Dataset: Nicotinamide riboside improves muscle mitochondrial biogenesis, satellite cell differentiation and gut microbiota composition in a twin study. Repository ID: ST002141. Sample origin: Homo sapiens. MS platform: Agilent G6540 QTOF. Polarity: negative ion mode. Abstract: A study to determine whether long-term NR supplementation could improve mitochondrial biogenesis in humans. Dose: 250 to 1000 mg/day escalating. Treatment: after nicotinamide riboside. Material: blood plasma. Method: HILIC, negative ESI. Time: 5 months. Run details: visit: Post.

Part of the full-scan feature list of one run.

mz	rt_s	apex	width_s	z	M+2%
536.995	586	8.4e2	15	-	-
374.995	587	1.1e3	7	-	-
452.988	587	8.8e2	7	-	-
402.997	587	8.3e2	11	-	-
363.008	587	8.3e2	4	-	-
294.984	587	1.2e3	16	-	-
510.991	587	1.1e3	9	-	-
276.991	587	1.0e3	4	-	-
336.992	588	8.4e2	15	-	-
314.990	589	9.3e2	19	-	-
180.974	589	9.2e2	6	-	-
535.001	589	8.3e2	12	-	-
470.994	589	8.3e2	11	-	-
570.996	590	8.4e2	32	-	-
304.989	590	8.4e2	8	-	-
324.994	590	9.2e2	21	-	-
192.991	590	8.8e2	5	-	-
423.000	590	8.5e2	17	-	-
566.999	590	8.1e2	24	-	-
729.009	591	8.9e2	22	-	-
256.986	591	8.6e2	18	-	-
406.991	592	8.6e2	13	-	-
418.996	592	9.7e2	18	-	-
376.987	592	8.8e2	6	-	-
649.005	592	8.6e2	9	-	-
466.995	592	8.4e2	22	-	-
354.988	593	9.8e2	8	-	-
342.989	593	9.3e2	6	-	-
388.988	593	8.6e2	6	-	-
373.000	593	9.9e2	20	-	-
396.993	593	8.4e2	15	-	-
294.987	593	8.1e2	5	-	-
458.991	594	9.9e2	16	-	-
488.997	594	8.7e2	21	-	-
350.992	595	9.3e2	7	-	-
390.998	596	1.1e3	32	-	-
400.996	596	9.5e2	20	-	-
484.999	596	8.6e2	23	-	-
428.994	597	8.1e2	8	-	-
508.995	597	8.3e2	21	-	-
230.987	598	1.1e3	7	-	-
300.993	598	1.0e3	39	-	-
426.992	598	8.9e2	27	-	-
468.994	598	8.3e2	30	-	-
374.990	598	1.3e3	12	-	-
318.991	598	1.1e3	8	-	-
92.007	599	9.1e2	9	-	-
338.994	600	9.4e2	20	-	-
259.000	600	8.7e2	7	-	-
346.994	600	8.1e2	7	-	-
318.983	601	8.8e2	7	-	-
344.984	602	8.7e2	13	-	-
302.990	602	8.6e2	23	-	-
341.001	603	9.9e2	11	-	-
516.998	603	9.6e2	58	-	-
252.991	604	9.5e2	4	-	-
305.003	604	8.7e2	10	-	-
514.997	604	9.8e2	16	-	-
511.001	604	8.3e2	12	-	-
454.998	605	9.4e2	15	-	-
180.988	605	9.1e2	10	-	-
439.002	606	9.1e2	7	-	-
342.985	606	8.7e2	10	-	-
416.995	606	8.7e2	11	-	-
348.994	606	8.5e2	21	-	-
555.004	607	9.6e2	10	-	-
472.996	608	1.0e3	30	-	-
538.998	608	8.4e2	5	-	-
228.992	608	8.6e2	36	-	-
436.996	609	8.4e2	36	-	-
344.992	609	8.2e2	5	-	-
396.993	610	9.5e2	12	-	-
405.001	610	9.1e2	17	-	-
340.999	610	9.0e2	7	-	-
422.999	610	8.5e2	17	-	-
452.996	610	8.1e2	50	-	-
356.995	611	8.6e2	10	-	-
414.994	611	8.1e2	31	-	-
318.983	612	1.1e3	6	-	-
424.993	612	9.2e2	34	-	-
438.998	612	8.4e2	7	-	-
450.994	612	1.2e3	25	-	-
534.995	612	8.3e2	17	-	-
698.998	613	8.8e2	14	-	-
502.993	613	8.5e2	26	-	-
498.998	614	9.2e2	28	-	-
487.000	614	8.4e2	8	-	-
492.995	615	8.8e2	14	-	-
388.992	615	8.1e2	5	-	-
350.992	615	8.3e2	7	-	-
480.996	616	9.4e2	15	-	-
262.994	617	9.9e2	15	-	-
634.997	617	9.0e2	8	-	-
400.997	618	9.0e2	8	-	-
408.997	618	8.7e2	3	-	-
522.999	619	9.2e2	13	-	-
226.990	619	8.3e2	5	-	-
374.991	619	1.0e3	18	-	-
513.004	619	8.6e2	7	-	-
296.993	619	8.1e2	11	-	-
456.994	620	1.0e3	36	-	-
665.000	620	8.8e2	7	-	-
338.998	620	8.5e2	6	-	-
390.997	620	1.0e3	13	-	-
564.996	620	9.9e2	9	-	-
432.993	620	9.1e2	6	-	-
384.994	621	8.8e2	20	-	-
422.997	621	8.5e2	22	-	-
434.996	622	1.1e3	26	-	-
350.993	622	9.0e2	9	-	-
346.994	622	8.3e2	29	-	-
548.997	622	8.9e2	36	-	-
506.995	622	8.2e2	18	-	-
482.993	622	8.2e2	7	-	-
374.988	623	1.1e3	7	-	-
180.988	623	1.1e3	17	-	-
520.998	623	8.5e2	7	-	-
376.990	623	1.1e3	70	-	-
342.994	624	8.8e2	7	-	-
504.997	625	9.5e2	16	-	-
584.997	625	9.0e2	7	-	-
433.001	625	9.6e2	6	-	-
306.998	625	8.8e2	26	-	-
318.984	626	1.3e3	13	-	-
324.993	626	1.1e3	35	-	-
230.989	626	9.3e2	9	-	-
370.996	626	9.0e2	3	-	-
368.987	626	9.3e2	7	-	-
192.991	626	9.0e2	39	-	-
180.974	627	9.0e2	26	-	-
488.996	627	8.7e2	11	-	-
510.990	628	9.1e2	6	-	-
314.990	629	1.1e3	13	-	-
296.996	629	1.1e3	32	-	-
280.987	630	8.6e2	18	-	-
476.999	630	8.5e2	3	-	-
450.992	630	8.3e2	14	-	-
580.998	630	8.2e2	24	-	-
466.995	630	8.2e2	28	-	-
154.974	631	8.8e2	14	-	-
544.998	631	8.7e2	10	-	-
424.988	631	8.1e2	9	-	-
761.006	632	8.9e2	21	-	-
230.987	633	1.1e3	14	-	-
334.990	633	9.0e2	13	-	-
637.002	633	8.4e2	34	-	-
518.992	633	8.4e2	4	-	-
376.986	634	1.0e3	18	-	-
322.995	634	9.4e2	4	-	-
432.997	634	8.1e2	17	-	-
374.990	634	1.1e3	12	-	-
318.985	635	9.9e2	4	-	-
180.973	635	9.3e2	13	-	-
535.000	635	8.6e2	4	-	-
614.992	635	8.3e2	7	-	-
318.990	636	8.6e2	9	-	-
128.975	636	8.2e2	23	-	-
873.014	636	8.1e2	8	-	-
416.999	636	8.1e2	17	-	-
324.991	637	9.3e2	11	-	-
470.993	637	9.1e2	23	-	-
601.001	637	9.0e2	23	-	-
342.987	637	8.5e2	21	-	-
438.998	637	8.2e2	6	-	-
344.987	637	1.0e3	24	-	-
396.993	637	8.5e2	9	-	-
574.994	637	8.3e2	23	-	-
368.987	638	9.2e2	5	-	-
326.995	638	8.6e2	7	-	-
570.997	638	8.2e2	36	-	-
626.999	638	8.2e2	17	-	-
394.985	638	8.2e2	7	-	-
484.990	639	9.7e2	4	-	-
532.999	639	9.4e2	37	-	-
472.997	639	8.8e2	17	-	-
537.000	640	9.2e2	16	-	-
372.998	640	8.6e2	3	-	-
306.993	640	8.6e2	6	-	-
294.982	641	1.2e3	4	-	-
119.036	641	1.1e3	18	-	-
418.990	641	9.2e2	25	-	-
414.999	641	8.1e2	15	-	-
356.995	642	1.3e3	30	-	-
450.996	642	9.6e2	6	-	-
276.990	646	1.3e3	7	-	-
244.985	647	9.7e2	5	-	-
486.994	648	1.0e3	17	-	-
368.987	648	9.8e2	5	-	-
394.990	648	9.5e2	7	-	-
769.010	648	8.3e2	10	-	-
490.998	648	9.9e2	25	-	-
341.002	648	9.7e2	6	-	-
560.992	648	9.6e2	27	-	-
430.995	648	9.4e2	37	-	-
550.996	649	8.2e2	26	-	-
569.002	650	8.8e2	17	-	-
424.991	650	8.4e2	7	-	-
532.991	650	1.0e3	4	-	-
517.000	650	9.7e2	22	-	-
644.996	650	8.6e2	11	-	-
478.996	650	8.5e2	13	-	-
616.994	650	8.4e2	4	-	-
693.005	650	8.3e2	6	-	-
332.996	651	1.0e3	13	-	-
336.992	651	9.5e2	10	-	-
498.995	651	9.1e2	16	-	-
482.994	652	1.1e3	10	-	-
340.996	652	1.0e3	9	-	-
546.996	652	9.9e2	9	-	-
286.984	652	9.4e2	4	-	-
360.991	652	9.1e2	7	-	-
318.985	652	1.2e3	9	-	-
601.003	652	1.0e3	10	-	-
354.988	652	9.8e2	6	-	-
372.993	652	8.3e2	6	-	-
338.997	653	1.1e3	11	-	-
328.989	653	1.0e3	13	-	-
583.005	653	9.6e2	6	-	-
628.999	653	9.3e2	10	-	-
384.990	653	8.8e2	5	-	-
783.004	653	1.1e3	19	-	-
256.987	653	1.0e3	9	-	-
594.998	653	8.5e2	29	-	-
322.994	654	1.1e3	9	-	-
304.991	654	9.4e2	11	-	-
598.998	654	8.8e2	7	-	-
300.993	655	1.3e3	14	-	-
564.995	655	1.1e3	8	-	-
356.992	655	1.0e3	4	-	-
692.999	655	8.9e2	13	-	-
558.999	655	8.9e2	10	-	-
671.011	655	8.5e2	3	-	-
503.003	655	1.2e3	4	-	-
549.005	655	1.1e3	4	-	-
603.003	655	1.0e3	10	-	-
883.004	655	9.7e2	28	-	-
600.993	655	9.3e2	6	-	-
519.002	655	9.1e2	7	-	-
634.994	655	8.6e2	14	-	-
396.992	656	1.3e3	4	-	-
422.994	656	1.3e3	9	-	-
525.000	656	1.1e3	13	-	-
444.995	656	8.7e2	7	-	-
406.994	656	1.1e3	14	-	-
484.999	656	1.1e3	10	-	-
563.002	656	1.1e3	6	-	-
262.995	656	9.8e2	12	-	-
833.009	656	8.9e2	12	-	-
749.007	656	8.6e2	9	-	-
386.994	657	1.1e3	16	-	-
380.994	657	9.2e2	13	-	-
252.991	657	9.1e2	4	-	-
594.994	658	9.4e2	5	-	-
807.000	658	8.1e2	8	-	-
440.994	658	1.3e3	6	-	-
684.999	658	1.1e3	21	-	-
598.994	658	1.1e3	2	-	-
334.985	658	9.6e2	5	-	-
628.995	658	9.5e2	7	-	-
825.004	658	9.2e2	31	-	-
889.003	658	9.1e2	17	-	-
336.988	658	8.8e2	4	-	-
226.994	659	1.2e3	29	-	-
486.994	659	1.1e3	7	-	-
372.995	659	1.1e3	15	-	-
793.004	659	9.9e2	30	-	-
831.003	659	9.7e2	15	-	-
495.001	659	9.2e2	7	-	-
675.006	659	8.4e2	12	-	-
526.995	659	1.2e3	17	-	-
362.990	659	1.2e3	3	-	-
348.994	659	1.2e3	33	-	-
613.005	659	1.1e3	4	-	-
259.001	659	1.0e3	11	-	-
701.009	659	1.0e3	10	-	-
709.001	659	9.6e2	8	-	-
805.004	659	9.1e2	22	-	-
817.005	659	8.3e2	12	-	-
500.996	660	1.2e3	12	-	-
450.992	660	1.1e3	7	-	-
274.994	660	1.0e3	4	-	-
342.992	660	1.0e3	10	-	-
352.997	660	9.2e2	6	-	-
815.013	660	8.3e2	6	-	-
534.999	661	1.1e3	18	-	-
739.000	661	9.8e2	14	-	-
236.981	661	9.0e2	15	-	-
835.002	661	8.9e2	32	-	-
736.997	661	8.6e2	16	-	-
895.005	661	8.4e2	10	-	-
168.990	661	8.3e2	15	-	-
434.997	661	1.2e3	16	-	-
230.992	661	1.1e3	4	-	-
412.996	661	1.1e3	22	-	-
438.993	661	1.1e3	5	-	-
677.002	661	1.1e3	13	-	-
320.995	661	1.0e3	20	-	-
765.001	661	1.0e3	10	-	-
446.995	661	9.6e2	18	-	-
607.001	661	9.2e2	14	-	-
727.007	661	8.3e2	18	-	-
581.000	662	1.1e3	19	-	-
602.995	662	1.1e3	15	-	-
302.991	662	1.1e3	7	-	-
292.987	662	1.1e3	26	-	-
562.995	662	1.1e3	4	-	-
544.997	662	9.5e2	18	-	-
833.002	662	8.5e2	8	-	-
943.006	662	8.2e2	10	-	-
977.008	662	8.1e2	24	-	-
502.998	663	1.2e3	3	-	-
410.993	663	1.2e3	13	-	-
444.989	663	1.2e3	19	-	-
648.999	663	1.2e3	9	-	-
619.001	663	1.2e3	22	-	-
414.998	663	1.1e3	21	-	-
496.999	663	1.1e3	22	-	-
652.993	663	9.9e2	5	-	-
851.005	663	9.7e2	40	-	-
879.012	663	8.9e2	11	-	-
675.000	664	1.2e3	14	1	-
672.999	664	1.1e3	23	-	-
556.997	664	1.1e3	38	-	-
757.004	664	1.1e3	11	-	-
875.008	664	8.4e2	10	-	-
364.993	664	1.3e3	39	-	-
574.995	664	1.1e3	13	-	-
621.003	664	1.1e3	12	-	-
623.001	664	1.1e3	17	-	-
561.001	664	1.1e3	19	-	-
278.990	664	9.8e2	15	-	-
252.989	664	9.6e2	13	-	-
282.998	664	8.7e2	10	-	-
612.999	665	1.2e3	13	-	-
693.007	665	1.2e3	5	-	-
552.997	665	1.2e3	13	-	-
617.005	665	1.2e3	6	-	-
467.000	665	1.1e3	13	-	-
482.999	665	1.1e3	13	-	-
580.996	665	1.1e3	5	-	-
230.988	665	1.0e3	30	-	-
783.008	665	9.4e2	5	-	-
797.004	665	8.3e2	11	-	-
720.993	665	8.1e2	6	-	-
485.001	666	1.3e3	12	-	-
316.991	666	1.2e3	18	-	-
578.997	666	1.2e3	13	-	-
442.998	666	1.2e3	10	-	-
584.995	666	1.1e3	10	-	-
370.995	666	1.1e3	22	-	-
863.005	666	1.0e3	24	-	-
460.995	666	9.7e2	21	-	-
733.001	666	9.6e2	18	-	-
592.999	666	9.6e2	20	-	-
699.002	666	9.4e2	26	-	-
985.009	666	8.1e2	18	-	-
386.989	666	1.2e3	6	-	-
795.002	666	1.0e3	76	-	-
260.997	666	9.9e2	13	-	-
853.008	666	8.9e2	24	-	-
915.013	666	8.6e2	16	-	-
310.992	666	8.3e2	13	-	-
663.003	667	1.2e3	67	-	-
685.006	667	1.2e3	12	-	-
480.996	667	1.0e3	28	-	-
518.999	667	9.9e2	9	-	-
845.003	667	8.2e2	10	-	-
242.987	667	8.1e2	15	-	-
362.992	667	1.2e3	17	-	-
352.988	667	1.2e3	24	-	-
538.989	667	1.1e3	4	-	-
899.009	667	1.0e3	51	-	-
815.011	667	9.9e2	15	-	-
809.009	667	9.8e2	26	-	-
741.000	667	9.7e2	9	-	-
775.003	667	9.5e2	28	-	-
797.014	667	8.4e2	6	-	-
576.993	668	1.2e3	7	-	-
519.004	668	1.2e3	5	-	-
286.989	668	1.1e3	6	-	-
605.001	668	1.1e3	20	-	-
493.000	668	1.0e3	3	-	-
701.000	668	1.0e3	10	-	-
655.001	668	9.4e2	18	-	-
410.997	668	8.8e2	4	-	-
775.016	668	8.3e2	9	-	-
855.007	668	8.2e2	15	-	-
558.999	669	1.2e3	13	-	-
388.996	669	1.2e3	26	-	-
487.002	669	1.2e3	4	-	-
885.006	669	1.1e3	28	-	-
624.999	669	1.1e3	19	-	-
817.010	669	1.0e3	5	-	-
577.001	669	1.0e3	6	-	-
937.009	669	8.6e2	21	-	-
749.007	669	8.4e2	5	-	-
346.993	669	1.2e3	37	-	-
305.002	669	1.1e3	4	-	-
715.005	669	1.0e3	19	-	-
703.006	669	1.0e3	6	-	-
